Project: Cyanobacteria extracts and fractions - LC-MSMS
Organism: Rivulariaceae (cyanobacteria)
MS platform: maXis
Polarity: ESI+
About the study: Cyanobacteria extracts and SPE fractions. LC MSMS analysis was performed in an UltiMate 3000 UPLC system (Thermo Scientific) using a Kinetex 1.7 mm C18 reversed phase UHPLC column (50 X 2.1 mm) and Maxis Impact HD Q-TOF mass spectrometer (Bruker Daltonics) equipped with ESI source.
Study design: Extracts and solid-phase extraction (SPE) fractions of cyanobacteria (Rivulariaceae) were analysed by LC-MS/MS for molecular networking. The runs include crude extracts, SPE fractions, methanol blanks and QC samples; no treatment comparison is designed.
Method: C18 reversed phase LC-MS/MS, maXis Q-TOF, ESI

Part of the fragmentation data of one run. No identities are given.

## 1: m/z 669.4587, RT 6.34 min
#mass,Rel. Int.
223.150,999
123.053,442
129.027,400
183.117,379
155.082,361
263.184,315
97.033,309
119.055,286
175.123,270
173.108,263
95.016,258
277.127,253
193.064,249
149.105,232
135.088,230
161.108,215
145.074,210
121.072,210

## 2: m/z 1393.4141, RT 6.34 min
#mass,Rel. Int.
706.445,999
706.946,751
1393.416,576
707.448,371
619.418,184
669.459,164
1355.929,152
1356.935,146
223.151,134
1337.920,126
707.949,121
1338.920,120
1391.890,120
651.444,115
587.394,102
263.186,96
709.452,81
569.382,81

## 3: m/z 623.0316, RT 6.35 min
#mass,Rel. Int.
623.032,999
540.004,845
477.986,299
558.014,264
475.990,172
393.964,161
455.982,151
413.970,125
541.007,112
415.965,98
331.944,95
457.977,56
289.930,56
351.951,50

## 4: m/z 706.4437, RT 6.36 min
#mass,Rel. Int.
706.444,999
223.152,169
183.116,151
282.153,105
479.264,105
337.159,97
363.203,76
407.213,76
290.169,73
155.083,68
395.204,61
256.136,60
397.146,54
139.086,47
421.220,43
693.390,42
407.712,41
511.258,40

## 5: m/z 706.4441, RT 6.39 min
#mass,Rel. Int.
706.444,999
223.151,158
183.116,157
337.159,107
479.264,102
407.212,97
282.153,86
155.082,79
363.203,70
395.205,60
256.136,56
290.169,55
484.265,49
129.027,46
421.220,46
139.085,45
693.391,44
397.147,43

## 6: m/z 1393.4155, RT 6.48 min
#mass,Rel. Int.
706.444,999
706.946,754
1393.415,551
707.447,354
707.949,123
619.421,107
223.151,100
1355.933,100
1356.937,89
669.459,85
587.393,72
651.447,72
637.432,67
1337.920,65
1338.923,62
263.186,62
405.257,54
601.409,53

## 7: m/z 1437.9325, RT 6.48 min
#mass,Rel. Int.
1437.934,999
751.464,11
709.460,10
699.410,9
495.328,8
711.434,7
693.395,7
223.150,7
183.117,7
706.439,6
752.467,5
263.183,5

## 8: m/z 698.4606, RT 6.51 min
#mass,Rel. Int.
223.152,999
183.116,743
129.027,394
691.438,251
263.184,214
107.055,190
224.158,187
161.109,175
121.072,173
129.063,162
123.052,160
125.067,157
155.083,150
267.218,149
165.104,147
265.089,143
109.071,132
97.032,128

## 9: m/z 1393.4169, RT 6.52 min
#mass,Rel. Int.
706.444,999
706.946,664
709.453,340
223.151,301
707.448,294
1393.417,225
495.325,170
1391.887,157
619.420,151
710.455,134
263.186,123
707.949,122
183.116,110
669.456,99
569.382,88
405.256,88
587.394,84
373.229,80

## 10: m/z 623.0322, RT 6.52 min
#mass,Rel. Int.
623.032,999
540.004,889
477.986,278
558.014,251
393.962,172
475.990,168
455.982,126
413.971,99
415.966,95
541.005,93
331.944,87
351.951,76
353.946,52
289.930,50
457.979,48
325.261,41
290.912,37
287.934,37

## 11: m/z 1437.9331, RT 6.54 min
#mass,Rel. Int.
1437.934,999
1435.930,14
495.326,10
223.152,9
709.451,9
263.184,5
1377.908,5
699.406,5

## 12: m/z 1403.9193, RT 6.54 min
#mass,Rel. Int.
1403.912,999
223.151,505
1399.933,282
263.186,233
1400.934,147
129.027,141
587.392,136
351.280,128
569.381,124
655.443,123
183.116,109
619.421,105
267.216,98
720.444,94
319.253,89
637.432,86
373.265,81
405.292,80
